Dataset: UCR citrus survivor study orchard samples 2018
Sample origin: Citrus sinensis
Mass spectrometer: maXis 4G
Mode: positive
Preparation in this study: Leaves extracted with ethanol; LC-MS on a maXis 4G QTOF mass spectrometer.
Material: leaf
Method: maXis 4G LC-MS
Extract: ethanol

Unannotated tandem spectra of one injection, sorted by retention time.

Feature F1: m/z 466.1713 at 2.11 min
163.039	8
173.085	9
200.070	26
203.069	11
218.082	70
219.084	13
223.060	9
229.079	9
260.089	10
288.053	5
304.081	7
306.058	6
306.124	12
320.113	8
344.112	17
345.119	7
362.124	19
363.125	9
380.135	58
381.139	12
430.175	5
466.171	100

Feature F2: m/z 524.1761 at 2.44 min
118.067	4
127.036	4
161.134	3
163.063	5
204.065	34
205.066	5
207.063	7
218.081	6
226.087	7
228.066	5
229.084	4
240.111	3
258.112	41
267.097	3
276.123	72
277.128	9
292.059	8
293.060	5
342.129	3
521.175	4
522.265	3
524.176	100

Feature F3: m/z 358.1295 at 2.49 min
101.862	2
105.034	3
137.062	3
229.074	2
239.060	2
241.032	3
243.054	7
247.042	2
255.052	5
256.066	3
267.049	4
269.035	9
271.048	9
282.081	8
284.055	25
286.024	2
286.072	100
287.075	16
312.127	8
340.124	6
356.116	3
358.128	69

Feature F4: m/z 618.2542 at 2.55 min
121.027	3
175.062	6
189.078	10
190.085	18
191.090	3
207.064	4
216.100	4
217.073	3
228.100	3
229.079	3
232.097	4
234.112	100
235.116	15
250.105	15
258.076	9
259.089	4
280.118	3
302.065	3
362.126	3
615.229	7
616.236	3
618.256	55

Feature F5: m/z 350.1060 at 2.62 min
79.059	2
128.061	3
131.050	2
159.043	7
175.040	11
176.043	3
176.069	5
177.059	3
187.040	6
187.074	2
201.050	2
211.076	3
224.109	4
229.086	100
230.091	8
231.092	3
259.096	2
289.097	3
312.256	3
330.259	5
331.270	4
348.279	5

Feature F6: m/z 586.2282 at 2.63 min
119.049	5
147.044	12
159.068	3
173.083	2
174.091	13
175.039	26
175.095	2
176.044	3
200.107	9
207.065	38
208.070	5
218.117	54
219.119	8
228.100	3
327.158	3
329.046	3
336.144	3
380.170	100
381.173	21
382.177	4
586.229	98

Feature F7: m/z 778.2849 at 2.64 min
121.064	16
145.060	18
147.078	8
175.041	8
177.053	12
179.050	11
190.086	7
203.073	9
207.066	23
227.067	8
234.112	16
240.102	7
377.158	6
511.199	6
513.194	10
631.237	7
649.238	24
650.248	8
774.302	9
776.316	7
776.357	6
778.285	100

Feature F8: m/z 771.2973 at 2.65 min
105.033	14
121.064	24
175.038	6
177.054	17
189.078	7
190.087	20
207.066	8
224.107	39
233.106	10
234.112	100
235.115	17
283.061	9
313.072	10
396.168	11
494.164	9
512.173	10
530.191	19
571.207	8
627.168	13
768.285	41
769.289	24
771.297	78

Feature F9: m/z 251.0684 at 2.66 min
105.024	7
113.002	7
116.071	7
121.029	11
127.036	10
131.052	8
137.100	7
149.130	6
158.998	7
171.040	8
177.004	8
191.106	6
191.139	7
195.069	10
205.086	6
215.072	11
219.058	7
223.098	6
230.111	8
230.988	7
243.143	6
251.069	100

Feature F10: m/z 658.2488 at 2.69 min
119.048	6
121.062	4
147.043	8
175.038	30
177.053	4
200.072	4
202.085	19
207.065	61
208.068	4
216.105	5
224.110	6
225.114	4
230.118	34
232.095	7
242.113	4
245.084	6
259.100	4
272.127	35
273.131	10
290.142	8
351.114	4
658.249	100

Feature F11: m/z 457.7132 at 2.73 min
147.043	14
163.035	7
175.039	6
180.042	9
183.028	7
195.064	20
198.049	6
203.060	9
213.077	100
214.082	8
229.084	77
230.091	13
239.090	22
241.047	6
241.104	36
242.107	5
344.151	5
351.140	5
369.154	22
408.678	7
455.189	48
456.163	53

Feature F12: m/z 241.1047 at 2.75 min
131.050	3
158.032	3
159.043	7
161.057	3
171.088	2
173.059	6
175.039	6
177.051	2
179.021	2
187.039	7
187.071	2
189.057	22
199.036	2
201.054	5
203.068	3
206.168	2
211.073	3
213.055	4
213.090	4
236.052	2
239.090	3
241.104	100

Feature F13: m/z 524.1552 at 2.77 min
128.068	3
163.041	2
173.084	12
174.089	3
175.039	3
195.066	4
200.071	42
201.073	7
203.069	4
207.065	6
218.082	54
219.083	6
229.088	2
265.081	4
267.099	4
289.054	4
344.111	13
345.117	3
350.145	2
362.127	10
363.121	2
524.155	100

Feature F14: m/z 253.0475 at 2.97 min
81.072	10
91.051	8
105.031	11
107.049	9
123.083	11
129.065	6
147.079	10
149.059	10
155.106	10
161.056	10
175.147	9
179.098	8
195.099	9
203.072	9
221.064	20
228.062	7
234.092	13
237.154	9
237.175	7
251.066	11
253.049	100

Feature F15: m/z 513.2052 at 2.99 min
127.038	8
133.102	6
161.059	9
187.075	6
201.164	13
205.045	9
214.098	7
229.122	8
245.079	13
247.134	12
251.070	8
259.096	18
263.093	10
281.078	11
282.080	9
399.179	9
427.158	31
469.225	24
470.222	7
471.223	6
495.202	12
513.209	100

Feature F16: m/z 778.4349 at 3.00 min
175.038	6
192.115	3
200.068	3
201.162	4
207.064	13
212.138	3
213.091	3
237.134	6
247.095	3
250.121	3
259.096	4
306.193	3
334.187	3
351.209	3
369.119	3
383.183	5
733.416	3
734.433	3
750.431	4
751.455	3
761.406	5
778.434	100

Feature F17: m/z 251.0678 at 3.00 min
93.066	9
119.048	8
121.103	10
131.083	23
141.072	10
146.072	8
147.042	8
154.102	10
163.041	9
172.042	8
172.084	7
174.064	18
188.042	9
195.062	8
209.102	8
211.113	8
218.086	14
219.092	9
238.133	11
242.093	13
249.114	17
251.069	100

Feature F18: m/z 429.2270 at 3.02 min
81.032	25
93.070	20
95.049	27
105.070	19
135.043	19
145.065	26
159.080	19
159.118	17
161.060	20
171.085	18
183.059	27
211.113	17
220.124	21
237.127	19
265.158	31
305.192	41
306.195	22
341.209	18
369.210	20
391.191	23
411.222	48
429.231	100

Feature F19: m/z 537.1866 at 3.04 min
145.066	12
147.044	15
175.040	16
176.072	23
179.086	9
181.051	9
200.072	20
207.067	37
215.106	100
216.109	18
218.080	23
219.081	10
245.079	19
259.099	33
261.079	11
277.176	12
281.081	58
283.058	22
299.080	9
362.125	12
535.181	10
537.186	42

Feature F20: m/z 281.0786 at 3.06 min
79.019	9
84.962	9
105.035	39
107.038	9
131.047	9
152.116	10
165.068	14
173.013	14
177.022	10
190.064	9
209.069	9
216.075	15
226.100	11
228.066	39
231.067	12
244.994	10
254.120	23
256.061	26
263.123	9
278.034	10
279.123	26
281.080	100

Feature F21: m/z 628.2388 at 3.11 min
119.051	10
134.059	10
147.045	10
152.071	19
156.076	17
175.039	32
188.070	38
200.064	10
207.063	51
210.091	35
229.087	16
242.117	75
243.119	13
260.129	49
261.129	16
302.105	32
306.070	11
349.140	27
422.181	11
608.263	14
626.222	11
628.243	100

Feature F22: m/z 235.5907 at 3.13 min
125.017	10
126.024	37
152.004	12
152.062	16
153.072	11
155.086	38
156.054	8
167.088	12
168.058	19
170.074	26
181.067	11
183.081	29
185.099	100
186.103	25
199.073	15
211.075	93
212.083	12
213.088	8
226.063	13
227.072	27
229.090	31
230.093	18

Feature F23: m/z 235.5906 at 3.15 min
126.026	24
127.033	28
155.084	33
159.114	16
167.086	29
168.089	17
170.074	23
172.026	14
182.076	40
183.079	43
185.097	90
186.104	46
189.051	15
190.060	19
198.126	14
199.046	27
211.075	100
212.075	19
219.065	22
223.068	15
229.089	41
230.092	15

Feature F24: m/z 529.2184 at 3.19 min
119.051	5
121.065	4
133.100	4
147.043	11
150.091	30
175.039	22
175.060	7
179.070	3
189.054	3
189.079	5
190.085	15
207.066	100
207.104	4
208.071	10
216.104	4
234.113	90
235.116	13
351.106	4
369.119	8
526.220	10
527.206	4
529.219	48

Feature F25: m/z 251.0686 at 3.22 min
97.099	11
105.071	10
120.086	8
121.029	14
131.085	8
147.042	8
149.097	9
166.051	10
179.196	8
185.060	8
195.067	20
204.787	9
206.080	7
209.082	10
216.150	8
220.017	11
220.037	13
238.074	13
239.119	11
246.088	11
249.092	8
251.068	100

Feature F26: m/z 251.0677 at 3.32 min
83.046	10
83.086	8
120.045	7
121.030	7
123.043	9
135.082	9
145.098	9
165.092	9
169.084	10
178.052	14
195.064	25
198.136	11
201.169	12
203.140	7
207.103	8
210.151	7
213.086	11
216.148	8
232.055	10
233.154	25
234.113	7
251.068	100

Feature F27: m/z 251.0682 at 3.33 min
85.027	8
123.117	11
125.098	10
127.034	9
134.060	7
147.075	13
159.067	11
160.002	10
163.113	7
166.041	10
177.056	9
190.055	8
190.103	6
235.141	18
241.782	8
244.047	8
246.075	10
251.070	100

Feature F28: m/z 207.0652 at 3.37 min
97.992	8
106.037	10
115.056	12
118.045	9
119.048	20
121.029	9
134.068	9
136.046	9
141.033	12
141.054	11
146.036	10
147.044	9
151.031	10
154.022	11
157.041	17
159.203	8
169.037	9
175.037	100
176.045	19
189.138	12
193.057	10
207.067	72

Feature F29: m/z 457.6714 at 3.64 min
130.065	12
170.060	4
175.037	2
176.036	2
187.080	2
189.051	2
213.059	3
219.067	4
229.086	26
230.092	8
239.104	2
265.052	2
267.095	3
283.058	2
391.152	4
399.674	2
400.166	4
408.668	3
409.176	3
421.681	3
455.132	2
457.671	100

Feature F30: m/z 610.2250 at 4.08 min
105.034	24
134.059	10
147.041	8
153.128	5
175.040	28
207.066	100
208.068	13
224.110	41
227.060	5
242.082	65
243.088	17
277.178	13
283.097	13
297.132	5
340.048	7
349.142	30
350.144	13
351.106	7
369.125	9
379.249	18
380.247	5
447.128	11

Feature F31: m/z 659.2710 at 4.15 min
127.041	21
161.061	48
273.062	27
288.087	56
297.064	30
312.089	22
347.031	20
362.056	17
370.127	27
393.214	19
411.220	22
419.190	17
437.195	31
537.092	39
552.116	41
567.144	48
568.140	18
581.245	20
599.252	56
613.115	34
657.211	100
659.273	38

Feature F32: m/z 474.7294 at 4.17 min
126.060	3
175.075	3
183.080	3
191.068	4
229.087	7
231.139	4
251.066	5
288.087	3
298.107	3
311.140	3
342.114	4
356.155	4
395.182	3
409.208	3
459.733	3
461.241	5
465.726	7
466.221	4
467.734	5
472.209	4
473.217	5
474.731	100

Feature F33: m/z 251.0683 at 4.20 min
85.027	9
85.066	8
93.071	12
110.029	15
121.066	14
121.106	15
133.067	18
145.030	16
146.102	14
159.082	11
165.124	12
166.060	9
167.068	11
174.049	14
189.165	29
195.071	23
200.031	12
206.095	11
209.073	8
235.162	8
243.055	14
251.066	100

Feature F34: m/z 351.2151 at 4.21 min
85.061	4
132.046	3
165.101	3
167.065	3
203.033	4
219.021	3
231.092	8
237.024	3
243.084	3
247.089	3
264.061	3
273.037	3
296.086	4
306.117	5
310.084	3
327.020	3
330.116	3
334.182	3
349.108	10
349.143	30
349.195	22
351.214	100

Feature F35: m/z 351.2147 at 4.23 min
86.007	7
187.107	9
201.135	8
207.072	12
217.084	11
251.062	9
264.065	14
265.065	7
266.044	13
267.047	8
274.091	8
280.061	12
281.068	44
282.076	8
296.094	27
326.148	9
327.071	8
331.221	7
345.190	9
349.142	89
349.199	19
351.215	100

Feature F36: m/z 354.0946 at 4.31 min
156.093	4
167.107	3
251.057	5
266.079	10
285.069	5
286.076	5
294.076	29
295.076	6
300.087	8
301.086	4
308.093	7
309.101	5
313.054	11
320.090	4
322.069	22
323.078	6
336.119	4
337.094	100
338.097	27
339.073	17
352.118	75
354.095	87

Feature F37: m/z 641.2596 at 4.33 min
81.032	35
95.049	52
109.026	49
145.100	71
151.113	42
167.086	42
207.064	69
213.089	37
215.104	53
227.143	43
229.087	48
272.089	46
295.106	35
322.074	36
349.138	42
353.135	34
354.100	49
367.193	37
371.181	34
391.190	49
581.231	100
582.236	59

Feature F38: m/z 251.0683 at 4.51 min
105.033	17
107.062	10
123.078	14
133.064	9
133.103	22
134.062	12
139.037	11
146.057	11
147.114	10
163.075	9
166.081	11
173.093	9
182.116	8
197.090	12
199.029	10
209.081	11
219.002	12
224.093	15
231.054	15
232.139	8
238.026	9
251.067	100

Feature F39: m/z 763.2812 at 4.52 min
81.034	14
95.014	15
109.028	12
127.038	28
159.118	13
161.061	50
185.099	12
197.097	13
205.049	16
231.051	37
391.183	13
393.205	33
409.202	15
411.215	31
412.217	18
437.201	18
438.197	12
455.204	35
469.224	21
471.247	14
515.228	100
516.232	23

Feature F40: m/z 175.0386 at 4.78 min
91.056	9
117.031	5
119.049	4
120.080	3
121.097	8
126.045	4
132.046	4
144.035	4
146.060	6
147.025	4
147.049	4
148.046	2
148.935	6
175.039	100

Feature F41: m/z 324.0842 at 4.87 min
107.046	6
155.095	5
163.060	6
182.077	4
183.078	10
185.118	7
217.044	5
219.103	5
229.085	6
239.073	20
241.048	23
252.091	4
255.064	20
257.125	5
259.097	13
271.093	20
281.085	8
285.111	13
297.116	19
299.091	8
322.107	5
324.087	100

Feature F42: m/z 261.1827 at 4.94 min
152.064	2
160.086	1
173.060	2
177.046	1
178.056	1
186.064	1
190.059	1
202.027	1
205.046	2
214.057	2
218.051	2
218.087	1
227.074	2
228.077	3
229.051	7
230.053	5
231.061	1
243.067	1
244.068	1
245.074	2
259.098	13
261.183	100

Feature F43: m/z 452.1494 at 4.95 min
293.081	7
302.099	2
328.082	1
362.115	1
364.093	2
373.109	2
377.106	3
378.106	1
389.102	1
390.111	3
391.126	1
402.113	2
403.117	2
404.126	1
416.131	2
420.123	21
421.128	9
422.130	3
434.139	1
435.148	9
436.151	2
452.150	100

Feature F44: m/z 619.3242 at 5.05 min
81.031	14
125.057	6
161.058	4
167.072	6
173.063	4
183.080	14
201.122	5
209.082	6
249.119	4
259.090	4
259.169	36
281.079	75
282.085	10
283.093	18
285.111	5
297.084	5
299.088	11
345.131	7
360.097	4
361.235	100
362.237	17
363.241	4

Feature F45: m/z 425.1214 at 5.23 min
158.077	2
161.132	4
222.091	2
229.088	2
252.066	2
292.061	2
307.011	3
315.031	2
324.070	3
343.030	2
376.076	6
380.046	2
394.080	8
395.075	38
396.074	8
397.089	2
404.067	3
410.103	6
411.102	4
423.150	10
423.256	4
425.123	100

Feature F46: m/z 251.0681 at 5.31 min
105.033	2
134.057	1
187.112	1
188.071	1
193.082	1
195.065	1
216.118	1
231.143	1
232.141	2
251.069	100

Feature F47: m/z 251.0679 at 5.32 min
134.060	1
251.068	100

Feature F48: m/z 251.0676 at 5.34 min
134.060	4
251.068	100

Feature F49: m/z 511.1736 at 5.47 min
213.055	5
214.023	5
215.032	24
227.032	7
229.085	5
230.090	4
251.068	49
252.072	8
269.085	10
281.079	65
282.080	7
283.096	100
284.098	19
299.095	10
301.107	15
315.085	4
451.106	4
478.091	7
494.127	4
496.145	3
509.161	8
509.218	8

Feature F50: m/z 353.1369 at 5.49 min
111.044	1
135.047	2
147.043	1
162.063	2
173.059	2
177.051	1
191.032	4
203.033	4
205.053	2
205.086	1
218.054	2
233.081	42
234.082	5
271.087	2
288.090	3
321.069	1
322.073	2
331.041	1
335.159	1
351.128	2
351.229	2
353.138	100

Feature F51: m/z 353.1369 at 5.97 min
147.044	3
202.045	4
203.057	4
228.065	7
229.038	4
229.070	5
242.043	8
256.056	3
257.068	12
268.062	4
270.039	7
284.054	5
285.062	81
286.069	9
293.131	3
298.067	3
300.088	100
301.089	5
331.048	4
336.128	4
351.159	11
353.139	27

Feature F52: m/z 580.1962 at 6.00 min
265.085	100
266.088	18
267.090	2
316.116	2
335.220	2
338.101	28
339.104	7

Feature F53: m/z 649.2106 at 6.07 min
243.101	13
259.098	29
270.075	38
279.079	26
287.075	13
288.085	36
296.079	17
391.120	21
399.118	100
400.125	40
402.128	21
407.148	11
408.125	76
409.127	14
410.125	25
416.112	18
520.169	29
520.675	22
521.174	16
528.167	38
528.666	23
529.171	22

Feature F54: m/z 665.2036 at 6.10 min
189.054	15
205.049	16
243.064	17
259.096	42
278.071	21
282.036	15
287.073	32
296.081	28
297.062	100
305.086	11
312.087	82
315.054	15
334.123	12
337.140	64
338.146	31
351.161	16
375.076	12
409.158	12
416.120	58
536.160	65
536.658	24
537.166	19

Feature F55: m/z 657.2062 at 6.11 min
120.043	32
189.053	36
200.109	62
201.109	24
204.108	27
217.057	22
259.096	35
270.076	49
288.083	32
297.047	24
326.141	21
337.142	88
384.107	37
396.178	100
397.174	39
399.127	45
400.114	24
403.183	32
408.126	21
416.122	53
416.213	29
528.161	29

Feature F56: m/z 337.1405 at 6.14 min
81.071	6
119.084	5
145.100	8
159.040	5
159.115	13
160.126	5
161.134	15
175.152	7
185.018	9
195.063	7
199.149	8
229.045	6
236.141	6
240.088	4
245.190	4
255.071	7
284.064	7
319.246	6
321.269	9
335.090	28
335.219	45
337.144	100

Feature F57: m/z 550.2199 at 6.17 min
219.066	5
229.089	4
259.095	11
265.078	4
267.062	29
268.070	11
273.117	11
275.132	4
281.087	5
295.095	47
296.095	4
297.111	10
323.147	8
465.144	14
480.165	19
481.169	4
495.192	25
496.193	7
509.323	7
520.209	6
522.213	4
550.220	100

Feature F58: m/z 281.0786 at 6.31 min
81.026	6
87.047	5
105.072	5
115.011	4
127.075	5
128.110	5
133.061	4
138.014	5
139.001	4
160.076	4
177.132	9
183.048	4
198.070	4
220.109	4
249.125	4
250.058	4
272.069	4
272.099	4
275.141	4
277.031	4
278.047	4
281.080	100

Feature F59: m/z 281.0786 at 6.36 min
152.064	4
165.069	6
170.161	4
173.022	4
175.119	5
176.104	4
181.092	4
183.078	8
183.102	5
184.123	4
192.086	7
203.114	4
203.174	7
206.085	5
227.074	5
238.117	4
243.106	8
249.119	4
252.110	5
270.083	7
279.153	4
281.081	100

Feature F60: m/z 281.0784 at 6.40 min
116.054	8
133.063	10
134.059	83
135.046	16
168.082	10
180.084	11
181.086	14
182.058	8
192.076	11
193.087	16
196.111	17
206.090	14
210.093	8
225.023	9
227.071	19
235.092	8
257.070	7
264.143	8
266.118	9
267.031	7
274.066	8
281.076	100

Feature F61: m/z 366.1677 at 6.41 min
133.063	3
148.087	2
165.069	3
169.093	2
203.031	5
203.105	2
209.085	5
210.090	16
211.074	3
212.070	12
212.109	3
227.101	5
242.117	61
243.120	7
245.077	3
264.100	6
265.108	5
338.073	3
347.940	2
364.211	2
364.257	4
366.170	100

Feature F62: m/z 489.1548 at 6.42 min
131.048	7
175.038	13
187.039	7
189.054	40
190.059	8
203.071	39
205.049	7
229.086	32
242.082	37
243.101	50
244.104	33
245.081	53
245.116	14
246.084	8
251.068	14
259.096	100
260.099	14
265.083	21
269.119	7
361.071	8
469.160	11
487.182	11

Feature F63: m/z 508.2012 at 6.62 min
245.117	21
246.121	3
265.085	6
267.100	100
268.102	10
282.102	2
285.110	17
291.106	5
395.152	8
395.654	5
